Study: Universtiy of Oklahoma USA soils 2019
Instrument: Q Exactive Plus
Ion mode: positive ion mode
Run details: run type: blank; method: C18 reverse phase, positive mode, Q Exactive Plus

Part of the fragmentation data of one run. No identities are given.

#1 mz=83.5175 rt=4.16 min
'53.280','191'; '56.050','999'; '72.125','249'; '79.140','205'

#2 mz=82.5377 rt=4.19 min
'55.055','411'; '56.965','428'; '71.030','999'; '71.043','856'

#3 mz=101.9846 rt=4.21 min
'56.965','999'; '70.013','148'; '79.018','472'; '88.024','198'

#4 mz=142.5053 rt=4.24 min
'56.943','28'; '60.958','188'; '60.987','25'; '78.998','167'; '97.008','383'; '102.013','108'; '113.964','43'; '120.024','999'; '138.035','38'

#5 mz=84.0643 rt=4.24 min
'51.906','32'; '56.050','999'

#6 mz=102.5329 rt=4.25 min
'56.965','999'; '70.013','136'; '71.879','11'; '79.018','421'; '88.023','229'

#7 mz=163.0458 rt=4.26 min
'56.965','15'; '80.946','117'; '84.960','46'; '98.956','40'; '105.034','30'; '116.966','207'; '117.070','26'; '122.019','79'; '138.034','74'; '139.982','328'; '140.030','999'; '145.065','13'; '163.046','536'

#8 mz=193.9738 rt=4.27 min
'58.066','246'; '107.049','182'; '135.044','999'; '170.958','14'; '176.070','21'

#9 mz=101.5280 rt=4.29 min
'56.965','999'; '59.061','13'; '61.008','17'; '70.013','166'; '74.976','10'; '79.018','509'; '88.024','159'; '97.992','11'

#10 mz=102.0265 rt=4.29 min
'56.965','999'; '70.013','125'; '79.018','394'; '88.024','216'

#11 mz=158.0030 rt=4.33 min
'56.966','46'; '60.987','20'; '70.066','18'; '74.024','10'; '78.998','246'; '84.960','11'; '97.008','667'; '106.992','588'; '112.076','38'; '112.112','15'; '113.060','12'; '120.024','62'; '125.003','999'; '130.008','115'; '148.018','126'; '158.003','48'

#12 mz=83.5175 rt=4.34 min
'55.055','206'; '56.050','999'; '67.479','214'; '71.719','237'

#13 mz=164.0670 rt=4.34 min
'56.966','19'; '82.014','185'; '100.025','999'; '106.038','19'; '117.967','27'; '118.035','237'; '120.102','19'; '123.040','169'; '139.029','19'; '139.983','22'; '140.030','77'; '140.983','74'; '141.025','355'; '141.051','20'

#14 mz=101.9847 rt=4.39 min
'56.966','999'; '70.013','146'; '79.018','455'; '88.024','213'

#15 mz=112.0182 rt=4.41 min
'56.965','467'; '61.040','273'; '68.008','479'; '73.030','57'; '77.013','863'; '86.018','530'; '89.002','999'; '98.007','430'; '107.012','53'

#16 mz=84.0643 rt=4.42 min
'56.050','999'; '76.050','27'

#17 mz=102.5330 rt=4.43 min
'56.965','999'; '70.013','114'; '79.018','441'; '88.023','232'

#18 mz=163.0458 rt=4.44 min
'80.945','105'; '84.960','41'; '98.956','33'; '105.034','193'; '116.966','192'; '122.019','77'; '138.034','77'; '139.982','328'; '140.030','999'; '163.046','528'

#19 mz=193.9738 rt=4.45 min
'58.066','291'; '59.074','17'; '107.049','189'; '135.044','999'

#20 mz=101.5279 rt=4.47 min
'56.965','999'; '59.061','14'; '61.008','12'; '70.013','165'; '79.018','502'; '88.024','170'; '97.992','11'

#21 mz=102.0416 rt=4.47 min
'56.965','999'; '61.008','21'; '70.013','141'; '79.018','441'; '88.024','251'

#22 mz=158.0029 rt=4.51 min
'56.965','52'; '57.070','11'; '70.066','16'; '74.024','12'; '78.998','249'; '95.050','13'; '97.008','642'; '102.091','13'; '106.992','578'; '112.076','13'; '112.112','40'; '115.047','14'; '120.023','50'; '124.052','16'; '125.002','999'; '130.008','121'; '148.018','127'; '158.003','45'

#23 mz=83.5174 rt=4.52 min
'56.050','899'; '63.891','369'; '71.007','999'

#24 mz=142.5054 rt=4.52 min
'56.943','30'; '59.061','30'; '60.958','178'; '60.987','39'; '78.998','180'; '90.948','36'; '97.008','368'; '102.014','57'; '112.868','26'; '113.964','68'; '120.024','999'

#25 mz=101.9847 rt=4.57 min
'56.966','999'; '70.013','127'; '79.018','552'; '88.024','254'

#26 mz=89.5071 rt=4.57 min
'61.029','250'; '70.065','44'; '72.045','61'; '72.081','999'

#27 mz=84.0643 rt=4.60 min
'56.050','999'; '67.098','25'

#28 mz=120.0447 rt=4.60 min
'90.126','39'; '92.050','42'; '93.045','48'; '102.092','999'; '120.045','102'

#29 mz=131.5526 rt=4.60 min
'60.987','33'; '78.998','57'; '80.993','42'; '86.097','273'; '97.008','122'; '99.004','524'; '104.009','39'; '120.024','19'; '122.019','999'

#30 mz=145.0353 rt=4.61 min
'60.987','50'; '62.930','18'; '78.998','70'; '80.993','12'; '84.960','18'; '97.008','106'; '99.004','14'; '104.009','33'; '120.024','10'; '121.966','41'; '122.019','999'; '140.029','17'; '145.035','116'

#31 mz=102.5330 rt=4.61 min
'56.966','999'; '70.013','127'; '71.878','11'; '79.018','417'; '88.024','205'

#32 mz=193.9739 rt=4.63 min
'58.066','268'; '107.049','218'; '135.044','999'; '170.958','31'; '176.071','18'

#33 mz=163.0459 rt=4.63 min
'56.965','12'; '76.928','13'; '80.946','95'; '84.960','43'; '98.956','47'; '105.034','72'; '116.966','173'; '122.019','69'; '138.034','60'; '139.982','301'; '140.030','999'; '145.036','11'; '163.046','583'

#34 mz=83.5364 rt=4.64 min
'56.050','999'; '59.917','200'; '73.029','245'

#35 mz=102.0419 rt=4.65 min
'56.966','999'; '70.013','117'; '79.018','481'; '88.024','212'

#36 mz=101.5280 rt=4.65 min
'56.965','999'; '59.061','14'; '61.008','14'; '70.013','166'; '79.018','514'; '88.024','163'; '97.992','11'

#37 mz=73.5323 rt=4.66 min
'52.428','72'; '56.050','999'; '57.034','373'

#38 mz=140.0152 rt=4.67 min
'54.000','15'; '56.966','301'; '74.097','999'; '81.117','16'; '114.089','81'; '116.965','34'; '116.972','83'

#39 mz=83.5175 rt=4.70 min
'56.050','999'; '58.205','215'; '71.543','547'; '71.634','213'; '75.464','244'

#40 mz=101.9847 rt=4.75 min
'56.966','999'; '70.013','146'; '79.018','440'; '88.024','249'

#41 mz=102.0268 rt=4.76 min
'56.966','999'; '61.008','10'; '70.013','137'; '79.018','465'; '88.024','234'

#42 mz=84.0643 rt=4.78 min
'56.050','999'

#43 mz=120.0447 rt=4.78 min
'92.050','77'; '102.092','999'; '120.045','93'

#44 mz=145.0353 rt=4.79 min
'60.987','53'; '62.930','17'; '78.998','82'; '80.993','12'; '84.960','20'; '97.008','101'; '99.004','11'; '104.009','37'; '120.024','13'; '121.966','42'; '122.019','999'; '140.030','18'; '145.035','128'

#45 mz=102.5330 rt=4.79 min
'56.966','999'; '70.013','79'; '71.878','17'; '79.018','416'; '88.024','217'

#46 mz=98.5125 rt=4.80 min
'56.966','999'

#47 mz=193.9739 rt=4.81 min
'58.066','260'; '59.074','11'; '107.049','194'; '135.044','999'; '152.947','17'; '170.958','18'; '176.071','22'

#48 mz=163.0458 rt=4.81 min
'80.946','75'; '84.960','54'; '98.956','28'; '105.034','49'; '116.966','111'; '122.019','79'; '138.034','95'; '139.982','235'; '140.030','999'; '145.064','10'; '163.046','612'

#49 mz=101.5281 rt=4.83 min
'56.965','999'; '59.061','17'; '61.008','15'; '70.013','170'; '79.018','517'; '88.024','165'; '97.992','14'

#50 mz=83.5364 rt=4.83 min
'51.102','212'; '52.496','195'; '56.050','999'; '72.488','254'

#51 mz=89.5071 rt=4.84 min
'61.029','159'; '70.066','55'; '72.045','206'; '72.081','999'

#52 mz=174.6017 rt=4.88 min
'56.965','139'; '58.961','231'; '84.960','999'; '92.950','387'; '99.004','142'; '99.987','170'; '102.971','117'; '113.964','245'; '117.998','103'; '122.019','273'; '123.023','111'; '125.986','80'; '141.959','124'; '148.088','151'; '150.014','122'; '151.018','105'; '159.969','115'; '163.094','136'

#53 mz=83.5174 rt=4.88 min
'52.539','203'; '56.050','999'; '56.474','186'; '63.863','184'; '75.800','224'

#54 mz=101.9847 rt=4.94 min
'56.966','999'; '70.013','149'; '79.018','483'; '88.024','240'

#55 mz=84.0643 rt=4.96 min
'56.050','999'

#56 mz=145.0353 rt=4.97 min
'60.987','55'; '62.930','19'; '78.998','66'; '84.960','19'; '97.008','107'; '99.004','15'; '104.009','38'; '120.023','16'; '121.966','42'; '122.019','999'; '140.030','12'; '145.035','143'

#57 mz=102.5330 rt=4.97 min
'56.965','999'; '70.013','92'; '71.876','11'; '71.880','13'; '74.926','12'; '79.018','476'; '88.024','187'

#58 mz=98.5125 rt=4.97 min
'56.965','999'

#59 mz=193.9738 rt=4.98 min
'58.066','242'; '107.049','183'; '135.044','999'; '152.947','17'; '170.959','12'

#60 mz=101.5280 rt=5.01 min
'56.965','999'; '59.061','20'; '61.008','13'; '70.013','164'; '79.018','496'; '88.024','158'; '97.992','14'
